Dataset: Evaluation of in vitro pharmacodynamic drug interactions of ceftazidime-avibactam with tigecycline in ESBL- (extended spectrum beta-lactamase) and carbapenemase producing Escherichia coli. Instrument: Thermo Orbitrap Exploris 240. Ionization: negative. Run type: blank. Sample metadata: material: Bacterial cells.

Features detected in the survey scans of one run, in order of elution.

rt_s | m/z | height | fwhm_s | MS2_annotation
39 | 73.030 | 4.1e6 | 5 |
40 | 194.974 | 5.6e6 | 9 |
40 | 109.041 | 2.2e6 | 4 | C5H5N2O-
42 | 595.542 | 2.2e6 | 6 | C36H71N2O4-
43 | 65.015 | 8.3e6 | 4 |
43 | 73.030 | 4.5e6 | 8 |
44 | 623.573 | 2.3e6 | 6 | C38H75N2O4-
45 | 339.200 | 1.8e7 | 3 |
45 | 325.185 | 1.2e7 | 4 | C18H29O3S-
45 | 239.060 | 5.5e6 | 4 |
45 | 61.988 | 3.6e6 | 5 |
45 | 223.029 | 2.4e6 | 4 |
46 | 283.264 | 1.2e7 | 4 |
46 | 265.148 | 5.6e6 | 3 | C12H26O4S [M-H]-
46 | 311.169 | 4.9e6 | 5 | C17H27O3S-
46 | 301.217 | 4.6e6 | 5 |
46 | 116.907 | 3.2e6 | 7 |
46 | 118.904 | 3.2e6 | 6 |
46 | 281.249 | 2.2e6 | 5 |
46 | 255.233 | 3.6e7 | 6 |
46 | 299.202 | 2.2e6 | 5 |
48 | 227.202 | 2.0e6 | 5 |
51 | 223.798 | 6.3e6 | 9 |
51 | 73.030 | 4.6e6 | 7 |
51 | 221.801 | 4.4e6 | 26 |
51 | 225.796 | 3.0e6 | 9 |
51 | 60.017 | 2.7e6 | 9 |
51 | 311.187 | 3.1e6 | 3 | C17H27O5-
51 | 106.041 | 3.1e6 | 6 | C5H4N3-
52 | 293.176 | 7.6e6 | 3 | C17H25O4-
52 | 171.139 | 3.8e6 | 6 |
52 | 309.171 | 2.0e6 | 3 | C17H25O5-
53 | 157.124 | 5.0e6 | 3 | C9H17O2-
53 | 132.868 | 5.0e6 | 11 |
54 | 169.834 | 1.3e7 | 3 |
54 | 170.833 | 2.6e6 | 7 |
54 | 134.865 | 2.3e6 | 15 |
55 | 167.837 | 9.1e6 | 5 |
57 | 132.868 | 4.8e6 | 16 |
59 | 60.017 | 2.4e6 | 6 |
60 | 169.834 | 1.4e7 | 9 |
60 | 167.837 | 1.0e7 | 5 |
60 | 134.865 | 2.1e6 | 14 |
61 | 171.832 | 7.4e6 | 13 |
65 | 169.834 | 1.3e7 | 2 |
66 | 167.837 | 9.2e6 | 11 |
66 | 60.017 | 2.5e6 | 2 |
67 | 169.834 | 1.1e7 | 7 |
68 | 106.041 | 2.1e6 | 6 | C5H4N3-
71 | 60.017 | 2.5e6 | 3 |
73 | 106.041 | 1.4e7 | 2 | C5H4N3-
74 | 83.025 | 2.5e6 | 6 | C3H3N2O-
74 | 73.030 | 2.4e6 | 7 |
76 | 106.041 | 1.3e7 | 2 | C5H4N3-
77 | 60.017 | 2.6e6 | 29 |
77 | 106.041 | 2.5e7 | 8 | C5H4N3-
77 | 83.025 | 6.4e6 | 5 | C3H3N2O-
77 | 61.988 | 5.0e6 | 4 |
77 | 157.124 | 2.2e6 | 6 |
78 | 232.925 | 3.6e6 | 12 |
78 | 256.961 | 2.7e6 | 13 |
80 | 155.002 | 2.4e6 | 9 |
82 | 339.200 | 2.8e6 | 9 |
83 | 83.025 | 8.9e6 | 4 | C3H3N2O-
84 | 65.015 | 7.7e6 | 10 |
84 | 325.185 | 3.9e6 | 9 | C18H29O3S-
84 | 116.929 | 2.5e6 | 19 |
84 | 73.030 | 2.4e6 | 5 |
86 | 311.169 | 5.1e6 | 9 | C17H27O3S-
86 | 114.936 | 3.9e6 | 6 |
86 | 106.041 | 6.3e7 | 5 | C5H4N3-
86 | 107.036 | 6.3e6 | 4 |
86 | 145.052 | 3.3e6 | 4 | C7H5N4-
86 | 131.036 | 2.3e6 | 4 |
86 | 91.030 | 2.1e6 | 4 | C5H3N2-
87 | 65.015 | 1.5e7 | 5 |
87 | 83.025 | 1.3e7 | 4 | C3H3N2O-
87 | 194.974 | 4.4e6 | 30 |
87 | 275.011 | 2.6e6 | 19 |
88 | 61.988 | 6.1e6 | 3 |
88 | 155.002 | 2.2e6 | 7 |
89 | 293.176 | 2.9e7 | 5 | C17H25O4-
90 | 66.010 | 3.0e6 | 2 |
90 | 92.026 | 2.6e6 | 9 | C4H2N3-
90 | 131.036 | 2.1e6 | 3 |
90 | 116.935 | 2.1e6 | 7 |
91 | 65.015 | 1.3e7 | 4 |
92 | 83.025 | 1.2e7 | 6 | C3H3N2O-
94 | 90.010 | 2.2e6 | 3 |
94 | 66.010 | 2.1e6 | 4 |
96 | 106.041 | 6.1e7 | 3 | C5H4N3-
96 | 65.015 | 1.7e7 | 4 |
96 | 253.145 | 3.4e6 | 3 |
96 | 85.030 | 3.3e6 | 2 |
97 | 265.075 | 4.6e7 | 2 | C10H17O6S-
97 | 251.059 | 3.8e6 | 2 |
97 | 453.072 | 3.0e6 | 2 |
97 | 171.103 | 2.4e6 | 2 |
98 | 73.030 | 4.0e6 | 14 |
99 | 132.868 | 2.8e6 | 5 |
99 | 60.017 | 2.4e6 | 2 |
100 | 169.834 | 2.9e6 | 9 |
100 | 167.837 | 2.8e6 | 13 |
100 | 73.030 | 9.4e6 | 3 |
102 | 73.030 | 9.5e6 | 2 |
102 | 73.030 | 9.6e6 | 3 |
103 | 73.030 | 9.8e6 | 3 |
105 | 73.030 | 8.4e6 | 6 |
107 | 60.017 | 2.5e6 | 2 |
107 | 61.018 | 2.0e6 | 4 |
107 | 132.868 | 3.4e6 | 7 |
110 | 60.017 | 2.6e6 | 4 |
111 | 230.766 | 2.7e6 | 11 |
111 | 65.015 | 2.7e6 | 6 |
114 | 60.017 | 2.5e6 | 5 |
117 | 230.766 | 2.6e6 | 5 |
119 | 60.017 | 2.5e6 | 3 |
119 | 106.041 | 6.7e6 | 4 | C5H4N3-
120 | 230.766 | 2.9e6 | 4 |
121 | 60.017 | 2.4e6 | 2 |
123 | 60.017 | 2.5e6 | 8 |
124 | 106.041 | 1.1e7 | 3 | C5H4N3-
124 | 83.025 | 3.1e6 | 2 | C3H3N2O-
124 | 275.011 | 2.0e6 | 9 |
125 | 230.766 | 3.2e6 | 6 |
126 | 60.017 | 2.4e6 | 2 |
127 | 106.041 | 5.1e6 | 3 | C5H4N3-
127 | 194.974 | 2.3e6 | 4 |
130 | 230.766 | 2.6e6 | 3 |
132 | 232.764 | 5.8e6 | 50 |
132 | 60.017 | 2.4e6 | 2 |
135 | 60.017 | 2.2e6 | 3 |
135 | 83.025 | 2.6e6 | 14 | C3H3N2O-
137 | 60.017 | 2.5e6 | 4 |
138 | 65.015 | 2.4e6 | 7 |
139 | 61.018 | 2.0e6 | 7 |
141 | 230.766 | 2.7e6 | 4 |
143 | 106.041 | 4.6e6 | 4 | C5H4N3-
144 | 60.017 | 2.6e6 | 15 |
145 | 106.041 | 3.8e6 | 2 | C5H4N3-
145 | 230.766 | 2.6e6 | 5 |
147 | 132.868 | 3.0e6 | 2 |
149 | 132.868 | 3.5e6 | 12 |
149 | 230.766 | 2.5e6 | 4 |
153 | 194.974 | 2.3e6 | 3 |
154 | 132.868 | 3.2e6 | 3 |
156 | 65.015 | 2.4e6 | 7 |
157 | 132.868 | 3.4e6 | 4 |
157 | 230.766 | 2.7e6 | 7 |
160 | 230.766 | 2.9e6 | 7 |
161 | 60.017 | 2.7e6 | 11 |
162 | 132.868 | 3.5e6 | 3 |
165 | 60.017 | 2.3e6 | 3 |
167 | 60.017 | 2.6e6 | 4 |
168 | 232.764 | 6.3e6 | 34 |
168 | 132.868 | 3.6e6 | 12 |
168 | 230.766 | 3.4e6 | 12 |
170 | 61.018 | 2.0e6 | 11 |
171 | 60.017 | 2.5e6 | 3 |
175 | 60.017 | 2.6e6 | 7 |
177 | 132.868 | 3.3e6 | 6 |
181 | 132.868 | 3.2e6 | 3 |
181 | 275.011 | 2.0e6 | 6 |
183 | 65.015 | 2.4e6 | 9 |
184 | 194.974 | 2.1e6 | 9 |
185 | 132.868 | 3.2e6 | 4 |
185 | 60.017 | 2.6e6 | 12 |
187 | 221.801 | 2.3e6 | 95 |
190 | 60.017 | 2.4e6 | 3 |
191 | 230.766 | 3.4e6 | 13 |
191 | 60.017 | 2.4e6 | 3 |
192 | 106.041 | 7.3e6 | 8 | C5H4N3-
192 | 194.974 | 2.3e6 | 3 |
193 | 232.764 | 5.6e6 | 13 |
193 | 61.018 | 2.0e6 | 6 |
195 | 60.017 | 2.5e6 | 7 |
198 | 60.017 | 2.5e6 | 2 |
200 | 106.041 | 6.6e6 | 4 | C5H4N3-
202 | 61.018 | 2.0e6 | 3 |
204 | 232.764 | 5.5e6 | 16 |
204 | 132.868 | 3.2e6 | 4 |
204 | 230.766 | 3.1e6 | 23 |
204 | 60.017 | 2.7e6 | 8 |
205 | 106.041 | 4.9e6 | 3 | C5H4N3-
205 | 194.974 | 2.8e6 | 3 |
207 | 61.018 | 2.0e6 | 13 |
208 | 60.017 | 2.4e6 | 4 |
209 | 106.041 | 5.3e6 | 4 | C5H4N3-
210 | 60.017 | 2.6e6 | 6 |
212 | 132.868 | 3.3e6 | 7 |
215 | 106.041 | 4.8e6 | 2 | C5H4N3-
215 | 65.015 | 2.0e6 | 12 |
216 | 61.018 | 2.0e6 | 7 |
217 | 194.974 | 2.7e6 | 3 |
217 | 275.011 | 2.3e6 | 4 |
219 | 83.025 | 2.4e6 | 9 | C3H3N2O-
220 | 60.017 | 2.7e6 | 7 |
221 | 106.041 | 9.9e6 | 2 | C5H4N3-
221 | 60.017 | 2.6e6 | 2 |
222 | 230.766 | 2.7e6 | 7 |
